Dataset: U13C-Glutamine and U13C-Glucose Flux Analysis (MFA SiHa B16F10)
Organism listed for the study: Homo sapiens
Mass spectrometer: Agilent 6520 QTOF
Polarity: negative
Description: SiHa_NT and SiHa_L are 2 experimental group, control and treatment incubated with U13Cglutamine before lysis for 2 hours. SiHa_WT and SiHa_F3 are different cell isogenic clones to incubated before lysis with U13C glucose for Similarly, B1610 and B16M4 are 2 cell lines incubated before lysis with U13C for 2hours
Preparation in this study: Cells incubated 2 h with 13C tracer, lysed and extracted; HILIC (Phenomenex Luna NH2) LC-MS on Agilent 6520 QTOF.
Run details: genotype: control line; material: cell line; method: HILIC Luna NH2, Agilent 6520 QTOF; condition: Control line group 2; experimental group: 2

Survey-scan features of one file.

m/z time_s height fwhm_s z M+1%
263.008 67 2.2e3 17 - -
234.923 68 1.1e3 21 - -
177.038 69 1.9e3 6 - -
335.902 73 1.8e3 71 - -
235.180 74 1.4e3 57 - -
284.267 74 1.1e3 74 - -
442.134 75 1.2e3 67 - -
352.856 76 1.3e3 106 - -
325.029 77 1.7e3 24 - -
291.096 79 1.1e3 14 - -
270.881 81 1.8e3 70 - -
272.103 82 1.1e3 48 - -
192.901 83 1.1e3 8 - -
465.164 84 2.0e3 47 - -
388.814 84 1.0e3 36 - -
254.907 85 1.1e3 8 - -
263.010 86 2.1e3 28 - -
275.108 86 1.5e3 9 - -
176.931 86 1.0e3 8 - -
396.865 87 1.4e3 27 - -
356.993 87 1.3e3 56 - -
289.060 88 2.6e3 34 - -
249.031 94 2.4e3 37 - -
253.018 94 1.6e3 13 1 24
249.028 95 2.2e3 8 - -
327.028 95 1.1e3 23 - -
325.029 96 1.8e3 15 - -
409.240 96 1.1e3 88 1 36
1176.236 99 3.1e3 4 - -
261.059 99 2.2e3 22 - -
968.000 99 1.9e3 10 - -
237.092 99 1.9e3 4 - -
1033.982 99 1.5e3 5 - -
1031.981 99 1.4e3 7 - -
119.136 99 1.4e3 5 - -
958.970 99 1.3e3 19 - -
326.030 102 4.0e3 4 - -
329.088 102 2.1e3 9 - -
327.032 102 1.7e3 8 - -
335.901 102 1.5e3 10 - -
291.097 102 1.2e3 12 - -
329.094 103 2.1e3 6 - -
389.308 103 1.9e3 79 1 31
465.158 103 1.9e3 9 1 28
373.085 103 1.3e3 7 - -
442.135 104 1.4e3 22 - -
192.902 104 1.3e3 45 - -
599.231 105 2.0e3 70 - -
286.100 105 1.1e3 23 - -
215.036 106 1.2e3 10 - -
209.067 107 1.1e3 49 - -
211.076 108 2.1e3 21 - -
261.056 109 1.1e3 17 - -
141.017 114 2.9e3 35 - -
291.104 114 1.5e3 18 - -
388.134 114 1.5e3 13 - -
174.058 115 2.5e3 29 - -
177.041 115 2.0e3 92 - -
327.024 115 1.7e3 21 - -
345.090 116 2.9e3 17 - -
156.947 116 2.4e3 48 - -
326.028 116 1.9e3 14 2 44
233.050 116 1.8e3 8 - -
331.106 116 1.7e3 9 - -
192.069 116 1.6e3 43 - -
461.282 116 1.2e3 7 - -
317.099 116 1.0e3 13 - -
253.020 117 2.9e3 22 - -
334.142 117 2.0e3 20 - -
291.099 117 1.3e3 25 - -
448.267 117 1.0e3 12 - -
285.046 118 2.0e3 22 - -
306.074 118 1.7e3 30 - -
288.069 118 1.6e3 20 - -
433.288 118 1.6e3 10 - -
389.122 118 1.3e3 15 - -
312.986 118 1.0e3 19 - -
248.045 118 1.0e3 15 - -
249.035 119 2.8e3 25 - -
288.909 119 1.8e3 20 - -
304.062 119 1.8e3 23 - -
391.280 119 1.6e3 9 - -
347.092 119 1.4e3 16 - -
254.956 119 1.4e3 7 - -
173.077 119 1.1e3 54 - -
432.261 120 1.6e3 36 - -
353.136 120 1.2e3 11 - -
489.288 120 1.2e3 19 - -
138.938 120 1.1e3 44 - -
339.036 120 1.1e3 25 - -
277.120 120 1.1e3 18 - -
325.022 121 3.2e3 23 - -
210.921 121 2.2e3 24 - -
361.190 121 1.5e3 16 - -
274.053 122 2.5e3 20 - -
265.142 122 2.1e3 6 - -
449.284 122 1.3e3 20 - -
235.111 122 1.0e3 13 - -
233.924 123 2.2e3 20 - -
234.922 123 1.5e3 11 - -
318.148 123 1.4e3 28 - -
691.972 124 2.0e3 7 - -
261.058 124 1.9e3 6 - -
448.260 124 1.2e3 6 - -
289.062 125 1.3e3 8 - -
306.070 125 1.3e3 7 - -
405.165 126 2.3e3 5 - -
331.100 126 1.4e3 5 - -
289.065 126 1.1e3 9 - -
263.101 127 2.0e3 12 - -
361.186 127 1.2e3 23 - -
246.939 128 1.0e3 13 - -
281.108 129 1.5e3 13 - -
421.142 130 1.7e3 7 - -
433.287 131 1.5e3 8 - -
208.069 131 1.3e3 14 - -
607.374 131 1.0e3 18 - -
263.098 132 2.1e3 23 - -
691.977 132 2.1e3 4 - -
237.092 132 1.7e3 35 - -
1030.012 132 1.2e3 4 - -
449.174 132 1.0e3 10 - -
416.268 133 1.9e3 36 - -
152.932 133 1.2e3 9 - -
176.928 133 1.2e3 26 - -
254.958 133 1.1e3 21 - -
281.054 134 2.3e3 25 - -
168.962 135 2.2e3 29 - -
261.125 135 1.4e3 34 - -
295.052 135 1.1e3 12 - -
695.313 136 1.1e3 29 1 52
447.271 137 1.7e3 29 - -
206.162 137 1.2e3 26 - -
475.224 138 1.7e3 17 - -
413.197 138 1.4e3 22 - -
449.178 138 1.3e3 17 - -
304.168 138 1.3e3 34 - -
449.279 138 1.1e3 10 - -
157.122 139 3.2e3 40 - -
217.033 139 2.3e3 10 - -
242.178 139 1.8e3 15 - -
475.299 139 1.3e3 14 - -
345.283 139 1.2e3 9 - -
283.044 139 1.0e3 17 - -
279.125 140 1.6e3 20 - -
421.147 141 2.2e3 32 1 32
242.175 141 1.7e3 26 - -
152.930 141 1.5e3 18 - -
265.108 142 2.2e3 12 - -
219.174 142 2.2e3 28 - -
259.110 142 1.7e3 13 - -
85.030 142 1.1e3 19 - -
442.141 142 1.1e3 10 - -
332.269 142 1.1e3 17 - -
123.011 143 1.8e3 22 - -
345.281 143 1.7e3 19 - -
417.315 143 1.2e3 8 - -
475.312 143 1.0e3 11 - -
167.064 144 2.4e3 14 - -
281.105 144 1.5e3 8 - -
237.089 144 1.1e3 8 - -
150.934 145 2.1e3 32 - -
406.301 145 1.1e3 14 - -
336.326 146 3.0e3 11 1 28
178.086 147 3.6e3 23 - -
681.538 147 1.3e3 15 - -
713.595 147 1.1e3 16 1 60
149.054 147 1.1e3 14 - -
389.305 148 3.1e3 19 - -
653.532 148 2.9e3 18 - -
793.308 148 2.5e3 16 1 60
643.570 148 1.7e3 16 1 47
256.235 148 1.2e3 27 - -
685.597 148 1.2e3 20 - -
199.167 148 1.1e3 42 - -
405.302 149 2.9e3 17 - -
656.549 149 2.8e3 18 1 50
682.575 149 1.9e3 23 - -
477.352 149 1.8e3 18 - -
401.326 149 1.8e3 14 - -
329.286 149 1.8e3 18 1 30
417.328 149 1.3e3 7 - -
716.599 149 1.3e3 15 - -
253.218 149 1.2e3 19 - -
473.381 150 1.8e3 11 - -
680.552 150 1.5e3 17 - -
299.045 150 1.0e3 4 - -
224.028 151 3.0e3 12 - -
259.112 151 1.8e3 52 - -
388.816 151 1.6e3 30 - -
143.107 151 1.4e3 32 - -
433.141 151 1.3e3 8 - -
176.984 151 1.2e3 9 - -
708.646 151 1.1e3 17 1 51
115.075 151 1.1e3 23 - -
553.193 151 1.0e3 17 - -
297.047 152 3.6e3 14 - -
149.008 152 3.5e3 10 - -
91.022 152 2.7e3 12 - -
479.174 152 2.6e3 20 1 44
